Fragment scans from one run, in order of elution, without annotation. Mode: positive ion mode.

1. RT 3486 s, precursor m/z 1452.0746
```
363.4456, 10
364.3963, 31
486.4816, 3
585.7336, 14
708.8604, 9
725.9679, 11
726.7699, 100
732.8887, 2
948.9817, 25
```

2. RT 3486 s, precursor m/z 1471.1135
```
603.6959, 47
604.7284, 100
605.8042, 43
629.8599, 21
726.8638, 23
727.7524, 34
728.8440, 23
744.6346, 42
745.7355, 83
746.8744, 60
```

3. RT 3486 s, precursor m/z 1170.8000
```
450.4011, 35
682.8277, 29
777.9497, 85
847.1340, 43
876.1472, 32
877.8290, 44
914.9749, 77
1009.0259, 100
1092.8257, 39
1153.2271, 64
```

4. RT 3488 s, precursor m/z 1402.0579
```
364.3598, 37
535.7954, 6
585.7074, 9
658.7736, 3
676.6653, 42
708.8413, 4
726.7005, 100
727.5080, 3
899.0714, 13
949.0192, 14
```

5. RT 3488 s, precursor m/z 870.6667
```
95.0857, 4
106.9028, 3
184.0731, 100
236.0285, 3
307.2626, 15
309.2786, 24
330.6558, 3
671.3799, 3
685.6116, 6
841.2741, 3
```

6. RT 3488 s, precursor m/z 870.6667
```
464.7112, 9
505.5858, 7
614.7910, 7
615.8811, 26
676.9110, 7
685.8779, 100
807.9321, 7
811.8380, 8
812.9385, 71
853.0190, 20
```

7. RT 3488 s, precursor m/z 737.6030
```
184.1927, 4
284.3476, 3
406.4677, 5
540.6523, 47
613.7075, 2
662.7776, 100
663.7737, 3
705.8308, 5
```

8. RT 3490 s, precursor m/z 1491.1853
```
744.8273, 11
745.8855, 16
746.8531, 100
747.8284, 25
748.8397, 6
759.8879, 3
760.8756, 16
761.8716, 4
929.9441, 9
1433.4738, 3
```

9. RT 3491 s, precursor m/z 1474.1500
```
607.0955, 15
629.8374, 41
630.7922, 82
631.8863, 28
703.8295, 28
746.9594, 15
748.7311, 100
770.7896, 30
771.7609, 66
772.8859, 24
```

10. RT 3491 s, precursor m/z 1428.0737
```
364.4302, 34
390.3931, 10
561.7177, 12
585.7910, 11
702.7942, 59
726.7998, 100
752.7962, 13
925.1445, 15
949.0616, 12
975.0585, 9
```

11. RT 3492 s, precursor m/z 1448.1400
```
603.7703, 45
604.7932, 100
605.7981, 49
629.8097, 69
630.7675, 62
703.8464, 48
744.9637, 36
745.8698, 93
746.7997, 81
771.7755, 78
```

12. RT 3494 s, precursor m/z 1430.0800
```
364.4137, 65
365.3950, 38
562.9115, 15
702.7859, 35
703.8202, 47
704.7657, 28
726.8052, 64
727.7654, 100
728.8388, 69
927.1545, 14
```

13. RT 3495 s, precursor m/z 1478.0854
```
726.7272, 56
727.7402, 43
732.7437, 33
733.7874, 17
746.8311, 100
747.9022, 26
752.7573, 80
753.7918, 86
975.1821, 27
976.1490, 39
```

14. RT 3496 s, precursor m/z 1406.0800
```
339.3564, 12
364.4315, 34
365.3316, 12
390.3735, 18
562.8117, 15
702.9216, 54
703.7551, 100
704.7327, 52
926.1698, 20
926.9867, 18
```

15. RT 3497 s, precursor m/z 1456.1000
```
364.3357, 16
390.4081, 42
391.4194, 25
702.7819, 33
703.7704, 34
704.8503, 17
752.8182, 63
753.8016, 100
754.8162, 57
953.0957, 14
```

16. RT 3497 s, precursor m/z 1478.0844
```
364.4405, 21
585.7375, 16
611.8243, 8
726.7145, 71
732.8968, 17
734.8977, 8
746.9177, 50
752.8592, 100
760.8436, 10
975.0372, 35
```

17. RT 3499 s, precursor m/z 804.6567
```
184.2031, 15
255.2746, 7
333.3817, 8
405.7671, 7
605.8113, 6
619.8429, 38
663.8728, 100
743.8655, 12
744.7540, 7
786.8313, 21
```

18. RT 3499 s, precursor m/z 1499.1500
```
604.5536, 7
605.8772, 10
655.7605, 85
656.8419, 100
746.8943, 14
748.8345, 6
772.8906, 7
796.8008, 77
797.8552, 76
1020.0383, 13
```

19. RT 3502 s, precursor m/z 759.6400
```
184.2356, 100
617.8182, 3
618.7638, 29
741.9995, 14
```

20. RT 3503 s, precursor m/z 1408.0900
```
364.4213, 24
563.8906, 22
564.8496, 23
702.8878, 23
703.8467, 66
704.8237, 100
705.7724, 77
706.7792, 24
927.2479, 24
928.0653, 31
```

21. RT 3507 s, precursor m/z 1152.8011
```
498.5546, 21
627.9342, 13
648.9410, 15
666.9739, 100
686.7788, 13
828.9160, 30
937.0490, 22
990.9282, 36
1117.2084, 15
1135.2720, 41
```

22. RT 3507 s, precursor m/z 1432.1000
```
364.4374, 37
390.4061, 47
702.7380, 45
703.7805, 66
704.8121, 43
728.7728, 61
729.7567, 100
730.7377, 52
952.0773, 40
953.0568, 44
```

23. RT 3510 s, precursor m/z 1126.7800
```
384.2954, 47
498.5060, 86
522.4678, 49
540.9320, 36
566.6066, 42
640.8812, 73
757.8011, 28
803.1599, 25
965.1293, 57
1109.3015, 100
```

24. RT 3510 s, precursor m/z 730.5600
```
95.0853, 2
184.0732, 22
292.2995, 3
293.3033, 4
339.2890, 65
340.2926, 100
341.2951, 62
390.2759, 9
391.2796, 16
392.2818, 11
```

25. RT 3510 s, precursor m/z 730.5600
```
339.4081, 17
390.4352, 92
391.4150, 100
392.3853, 31
711.8058, 30
712.7808, 15
```

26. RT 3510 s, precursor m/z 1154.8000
```
603.7640, 37
650.8445, 54
668.9646, 100
863.8290, 30
885.0830, 25
888.7983, 35
993.0599, 48
1079.4854, 27
1112.8823, 30
1118.9962, 40
```

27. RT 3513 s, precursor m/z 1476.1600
```
629.8688, 26
630.8960, 82
631.9069, 100
632.9097, 29
704.0714, 36
705.8928, 24
771.8257, 30
772.8569, 52
773.7640, 80
774.8452, 71
```

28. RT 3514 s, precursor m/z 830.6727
```
184.1779, 15
492.6516, 4
575.8432, 8
645.7795, 40
689.8940, 100
690.7960, 4
771.0770, 4
772.7609, 17
794.9825, 5
812.9625, 8
```

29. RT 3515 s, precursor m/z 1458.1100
```
339.3981, 11
390.3753, 45
391.3835, 34
588.7069, 17
589.7617, 10
728.7762, 62
729.7424, 100
730.8483, 58
978.0922, 23
979.1284, 30
```

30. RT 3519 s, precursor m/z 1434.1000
```
390.4308, 39
391.3872, 48
564.8015, 66
704.7753, 52
705.8336, 83
706.9506, 41
729.7738, 77
730.7781, 100
731.8839, 53
954.0817, 41
```

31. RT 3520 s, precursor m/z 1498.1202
```
390.4589, 8
587.8596, 4
629.7928, 100
630.7480, 4
655.8782, 8
728.7892, 27
770.0326, 6
770.8505, 63
796.8936, 6
1019.0815, 13
```

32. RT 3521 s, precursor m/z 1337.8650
```
566.8448, 24
630.9514, 12
707.8547, 12
769.0469, 15
770.9371, 36
771.7886, 57
772.9413, 100
906.9829, 15
998.1578, 13
1277.6428, 25
```

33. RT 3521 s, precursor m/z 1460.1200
```
390.4121, 45
391.4388, 38
588.8109, 22
591.8152, 20
728.8175, 32
729.8517, 84
730.8738, 100
731.8276, 63
732.7467, 43
980.3024, 28
```

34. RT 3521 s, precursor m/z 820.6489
```
104.1069, 7
124.9998, 6
184.0732, 100
185.0767, 3
234.0895, 2
255.2316, 33
283.2631, 92
311.2944, 30
```

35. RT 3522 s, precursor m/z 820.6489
```
184.1366, 18
255.3099, 25
283.3468, 100
633.8497, 4
635.7920, 24
679.7964, 29
761.8506, 5
762.8539, 8
802.8563, 32
803.9139, 4
```

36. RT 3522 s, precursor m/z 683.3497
```
291.3472, 14
309.3707, 87
340.1126, 25
549.8853, 6
562.7894, 5
584.7201, 5
626.6764, 5
627.7045, 6
664.9438, 36
666.3009, 100
```

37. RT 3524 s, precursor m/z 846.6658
```
184.1851, 4
507.6069, 3
606.8674, 4
659.8549, 16
660.9377, 17
661.9192, 100
705.9153, 5
788.9215, 67
789.8247, 3
828.9203, 8
```

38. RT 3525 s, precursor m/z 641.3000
```
264.2683, 21
265.2533, 7
282.2788, 32
283.2630, 11
300.2893, 42
318.3005, 15
340.3591, 7
604.6006, 13
622.6117, 100
623.6065, 4
```

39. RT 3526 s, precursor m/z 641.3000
```
585.6793, 3
604.8371, 7
605.8210, 2
622.8755, 100
623.8925, 48
```

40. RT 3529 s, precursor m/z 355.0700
```
95.0854, 2
103.0754, 60
104.0786, 3
119.0701, 3
163.1328, 3
266.9991, 5
268.9784, 6
285.0097, 100
339.0374, 2
355.0702, 57
```

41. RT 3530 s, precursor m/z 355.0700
```
103.1202, 100
175.1763, 56
267.0894, 48
285.1327, 4
296.3691, 3
319.3980, 4
336.4181, 17
337.3632, 59
338.3157, 22
339.2095, 3
```

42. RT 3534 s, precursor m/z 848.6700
```
184.2144, 85
185.2190, 17
262.2427, 20
663.9640, 30
764.1880, 12
788.7384, 29
789.8668, 54
790.8357, 100
830.9462, 48
831.9849, 19
```

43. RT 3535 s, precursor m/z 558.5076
```
286.1667, 2
440.7342, 6
441.7908, 7
522.6938, 3
523.6962, 100
539.6186, 8
540.8630, 40
541.6685, 71
```

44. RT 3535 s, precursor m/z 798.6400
```
184.1643, 100
185.2178, 2
655.8197, 6
656.8774, 11
657.8082, 90
658.5975, 2
```

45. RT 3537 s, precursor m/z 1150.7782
```
422.3945, 42
538.5417, 53
629.3134, 41
646.9673, 69
663.9462, 35
664.7479, 100
827.0173, 57
988.1560, 40
989.0842, 97
1133.1049, 60
```

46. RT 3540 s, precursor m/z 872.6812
```
184.1668, 9
631.9885, 4
685.9407, 7
686.9844, 16
687.8364, 100
688.8987, 4
812.9606, 8
814.2266, 6
814.9321, 40
855.0123, 10
```

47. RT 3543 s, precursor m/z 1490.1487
```
364.4353, 8
579.7611, 13
630.2760, 9
718.8300, 8
745.0524, 23
746.8856, 20
762.8458, 12
788.8160, 100
790.0256, 10
930.3300, 10
```

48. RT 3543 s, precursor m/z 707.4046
```
184.1721, 17
322.2166, 43
441.4324, 4
564.8568, 5
565.7620, 24
566.8250, 6
587.8547, 9
609.8067, 15
689.0730, 10
690.5000, 100
```

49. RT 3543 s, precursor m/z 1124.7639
```
386.3927, 16
520.4532, 31
538.6187, 100
645.6689, 15
768.0426, 21
768.9827, 32
784.6006, 16
872.9371, 19
1019.1195, 32
1107.2485, 52
```

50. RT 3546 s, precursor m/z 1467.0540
```
364.4404, 28
606.8354, 32
678.8583, 60
720.9016, 57
735.8527, 32
746.8380, 100
761.8694, 32
814.4996, 29
818.8577, 27
1099.9717, 33
```

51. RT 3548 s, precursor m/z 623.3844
```
399.1357, 7
455.1975, 41
511.2605, 100
567.3226, 16
```

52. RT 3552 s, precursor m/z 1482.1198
```
366.3687, 14
390.4650, 49
615.0187, 20
728.7847, 54
729.8849, 58
753.9377, 14
754.8769, 79
755.9721, 100
977.2682, 16
978.2174, 38
```

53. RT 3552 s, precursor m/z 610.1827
```
149.0448, 23
221.0842, 32
239.0948, 21
281.0511, 17
285.0095, 48
299.0616, 29
355.0699, 100
400.9846, 13
415.0362, 10
418.9953, 10
```

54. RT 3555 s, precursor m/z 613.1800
```
149.0450, 18
221.0841, 26
222.0844, 17
239.0948, 16
300.0617, 14
355.0699, 45
356.0701, 81
357.0675, 100
358.0676, 92
418.0357, 13
```

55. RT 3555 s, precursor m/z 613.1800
```
283.2415, 5
355.2810, 44
356.2662, 68
357.2718, 100
358.2335, 66
358.9210, 6
373.3055, 5
580.3804, 8
595.1299, 5
596.1989, 7
```

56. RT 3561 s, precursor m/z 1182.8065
```
523.5225, 26
696.9697, 63
812.8829, 25
813.8738, 78
814.9556, 29
858.9860, 61
1021.1864, 100
1107.0192, 41
1164.4543, 42
1165.5325, 95
```

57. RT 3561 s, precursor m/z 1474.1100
```
364.4005, 6
390.4471, 4
587.8268, 4
605.7251, 100
629.8083, 4
728.7710, 40
746.7612, 43
969.0160, 7
995.1315, 5
997.1046, 4
```

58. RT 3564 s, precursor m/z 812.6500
```
184.1516, 100
184.9363, 13
208.0997, 3
627.8517, 5
629.8471, 6
725.8167, 3
752.9043, 6
753.7944, 34
754.8801, 7
794.9938, 13
```

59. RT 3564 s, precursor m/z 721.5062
```
184.0870, 100
185.0639, 26
579.7578, 3
580.7252, 38
581.8015, 8
607.5576, 4
663.6577, 29
704.8507, 5
705.8314, 4
```

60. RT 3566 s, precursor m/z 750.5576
```
184.2248, 7
457.3690, 4
606.8051, 4
607.8463, 27
608.8727, 20
609.7617, 48
627.8819, 5
663.7004, 34
707.7155, 100
708.3702, 5
```

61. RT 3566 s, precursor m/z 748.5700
```
184.1436, 11
185.1512, 4
605.7739, 8
606.8141, 16
607.7574, 100
608.4922, 5
```

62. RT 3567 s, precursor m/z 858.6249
```
195.0986, 20
196.2151, 100
196.8690, 9
246.2707, 10
673.9344, 25
841.1122, 2
```

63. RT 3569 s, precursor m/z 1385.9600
```
746.9491, 17
836.5414, 16
850.1877, 33
1022.2900, 46
1060.0150, 30
1113.5270, 26
1183.1383, 84
1315.3202, 100
```

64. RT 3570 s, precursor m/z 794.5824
```
164.1745, 13
607.9428, 10
611.8081, 8
652.2917, 6
653.8231, 100
663.6935, 47
735.7393, 100
751.7892, 72
760.6639, 6
776.8977, 22
```

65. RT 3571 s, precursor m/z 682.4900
```
373.7153, 15
468.4906, 18
476.4626, 17
569.7479, 13
570.6794, 18
591.8724, 10
603.7149, 10
625.7366, 32
665.0055, 100
665.8464, 17
```

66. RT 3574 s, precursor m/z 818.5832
```
184.1773, 10
185.1479, 7
186.1519, 5
607.4531, 5
632.3115, 4
633.7858, 100
663.6874, 79
677.8815, 4
759.8654, 5
775.8486, 2
```

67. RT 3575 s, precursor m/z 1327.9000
```
440.3730, 12
495.5282, 33
496.4585, 31
551.7189, 26
552.6622, 25
607.6699, 12
608.6680, 41
663.7614, 98
664.5906, 94
665.7478, 100
```

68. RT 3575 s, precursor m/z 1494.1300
```
605.7542, 71
606.7644, 100
607.8302, 51
746.7352, 43
747.8132, 60
748.8210, 33
```

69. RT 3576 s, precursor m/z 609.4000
```
439.2030, 3
440.2061, 16
441.2095, 18
495.2650, 7
496.2684, 51
497.2714, 100
552.3309, 9
553.3340, 36
609.3958, 3
```

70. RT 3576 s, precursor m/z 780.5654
```
390.4272, 79
418.4799, 23
420.5002, 12
495.7530, 8
516.6628, 8
639.8261, 100
664.7120, 19
721.7972, 16
746.3129, 10
762.7520, 26
```

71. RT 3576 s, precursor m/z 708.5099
```
327.0688, 2
439.1972, 3
495.2643, 21
496.2677, 45
551.3271, 33
552.3309, 100
607.3894, 17
608.3932, 98
663.4481, 2
664.4560, 29
```

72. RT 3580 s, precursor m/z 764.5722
```
584.8312, 100
585.8395, 61
586.8707, 15
587.8157, 7
602.8270, 32
603.8514, 30
664.6969, 22
665.8032, 5
666.8518, 27
743.8097, 5
```

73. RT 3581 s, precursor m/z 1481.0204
```
390.3660, 13
393.2436, 8
439.4442, 8
690.0288, 7
727.8417, 9
728.8668, 52
736.7737, 6
754.8737, 100
977.3009, 33
1005.1241, 7
```

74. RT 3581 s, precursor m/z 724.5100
```
583.8495, 13
608.7849, 14
663.7479, 43
664.7299, 91
665.6940, 88
667.8870, 18
668.9343, 21
681.7750, 100
705.8694, 15
706.8708, 23
```

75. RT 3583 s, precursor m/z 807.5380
```
185.1647, 2
484.7322, 2
622.0356, 2
627.8702, 2
665.7063, 17
666.7850, 100
748.8734, 4
758.3876, 18
```

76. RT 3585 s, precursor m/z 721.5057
```
419.4984, 35
579.8394, 100
580.9791, 82
634.5432, 10
664.7719, 45
```

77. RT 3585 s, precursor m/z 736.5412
```
184.0732, 56
185.0766, 13
186.0779, 4
227.2003, 5
266.2838, 100
292.2994, 44
495.2368, 4
495.2741, 5
551.3255, 9
607.3859, 6
```

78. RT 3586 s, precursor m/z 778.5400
```
184.1707, 28
361.4293, 21
389.4672, 22
418.5111, 90
654.8788, 21
663.8102, 36
720.8827, 23
734.7869, 100
735.8566, 24
760.7960, 45
```

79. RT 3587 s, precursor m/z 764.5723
```
184.1966, 100
185.1697, 32
186.2069, 13
579.7437, 21
584.7665, 38
602.8286, 12
608.6860, 12
663.7456, 76
664.8544, 30
665.7866, 66
```

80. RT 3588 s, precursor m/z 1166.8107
```
525.7185, 18
574.7823, 37
623.2780, 17
680.7468, 100
884.1437, 68
929.1310, 43
1043.4675, 28
1090.9082, 84
1109.5249, 33
1149.3269, 26
```

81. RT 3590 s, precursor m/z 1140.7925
```
552.1761, 21
654.8719, 100
656.2790, 13
787.0397, 24
979.1271, 44
1039.8113, 15
1043.3096, 14
1060.6600, 56
1081.1479, 12
1123.1509, 12
```

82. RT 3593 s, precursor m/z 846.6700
```
106.9112, 9
110.0963, 10
184.0733, 100
184.1695, 21
223.0454, 6
382.7982, 6
388.7459, 7
661.6052, 30
693.8624, 6
731.3564, 7
```

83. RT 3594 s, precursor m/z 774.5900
```
184.2207, 34
185.2258, 5
605.8749, 2
631.9662, 10
632.8464, 21
633.8162, 100
634.7402, 2
```

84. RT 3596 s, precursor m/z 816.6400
```
184.1813, 100
185.1669, 26
186.2037, 8
631.8011, 16
```

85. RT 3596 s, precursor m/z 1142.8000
```
458.2062, 27
540.5939, 26
638.9948, 75
653.6193, 29
656.0485, 50
656.8408, 100
773.8077, 27
778.0112, 28
981.1462, 56
1062.0004, 88
```

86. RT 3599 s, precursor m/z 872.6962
```
210.2478, 42
685.8225, 2
687.8463, 100
688.7913, 4
814.9044, 23
855.0537, 3
```

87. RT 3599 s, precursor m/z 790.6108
```
124.9995, 3
184.0731, 100
185.0768, 34
186.0775, 24
187.0806, 2
264.2678, 4
265.2719, 2
```

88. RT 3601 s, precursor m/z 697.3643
```
139.1606, 2
324.1134, 10
340.1801, 38
340.9334, 3
677.8635, 3
678.9546, 4
679.9481, 29
680.6442, 100
681.6087, 2
```

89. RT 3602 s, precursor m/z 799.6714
```
184.1398, 100
185.1182, 15
186.0006, 2
659.9010, 8
782.8927, 22
```

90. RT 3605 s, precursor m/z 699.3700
```
340.2122, 7
341.2397, 7
342.1876, 22
679.5362, 2
681.5443, 51
682.5179, 100
```

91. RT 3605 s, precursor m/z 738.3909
```
120.9661, 7
164.0079, 7
184.0732, 2
266.2840, 100
267.2874, 87
268.2908, 8
292.3014, 4
293.3044, 3
295.3165, 2
695.4974, 6
```

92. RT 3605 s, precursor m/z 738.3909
```
575.8491, 5
583.8671, 3
597.7520, 6
607.7679, 4
663.6589, 26
694.7910, 6
695.7817, 100
719.9939, 4
720.9460, 8
721.9058, 4
```

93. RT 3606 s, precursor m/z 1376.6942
```
402.4768, 61
816.5815, 12
1003.1238, 61
1009.1757, 44
1010.0111, 65
1011.1121, 39
1174.1394, 100
```

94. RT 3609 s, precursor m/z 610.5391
```
355.2041, 25
356.2302, 37
357.2393, 9
555.6074, 17
576.7203, 100
577.4744, 4
578.3763, 5
592.8843, 8
593.8992, 16
594.7408, 65
```

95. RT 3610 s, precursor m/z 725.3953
```
363.4458, 76
390.4206, 83
608.9392, 41
627.8246, 15
628.7913, 14
669.7205, 15
682.8127, 32
707.9960, 35
708.7860, 100
709.7794, 11
```

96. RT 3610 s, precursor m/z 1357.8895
```
508.5185, 34
776.1705, 43
795.3850, 23
871.7837, 32
898.2395, 23
1054.3762, 31
1067.0085, 70
1155.1808, 100
1340.5229, 23
1349.1462, 25
```

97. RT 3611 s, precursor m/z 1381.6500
```
106.9158, 18
140.0319, 21
370.2571, 19
1014.7526, 22
1015.7469, 100
1156.2133, 21
1160.3173, 22
1276.4811, 18
1298.3275, 36
1309.9210, 25
```

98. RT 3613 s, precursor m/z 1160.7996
```
574.6902, 25
599.6056, 43
656.9011, 42
673.6830, 48
740.8342, 25
763.8932, 31
999.1501, 100
999.8958, 25
1047.3450, 32
1138.5145, 54
```

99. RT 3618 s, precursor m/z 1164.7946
```
382.3736, 13
562.5391, 20
587.3157, 16
750.7170, 16
829.0438, 25
925.6456, 21
939.8696, 73
976.2416, 34
1003.1608, 93
1147.1948, 100
```

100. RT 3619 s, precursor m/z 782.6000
```
184.1642, 3
390.4672, 100
393.4803, 30
394.1490, 3
599.8175, 7
641.7943, 27
722.8893, 3
723.7540, 37
763.8212, 23
764.8639, 52
```

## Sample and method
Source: Homo sapiens
Instrument: LTQ Orbitrap Velos
Sample: time: 48 h; method: lipidomics LC-MS/MS positive mode, HSS T3 column, LTQ Orbitrap Velos; treatment: icMERS-CoV infection; material: primary human airway epithelial cells
Dataset: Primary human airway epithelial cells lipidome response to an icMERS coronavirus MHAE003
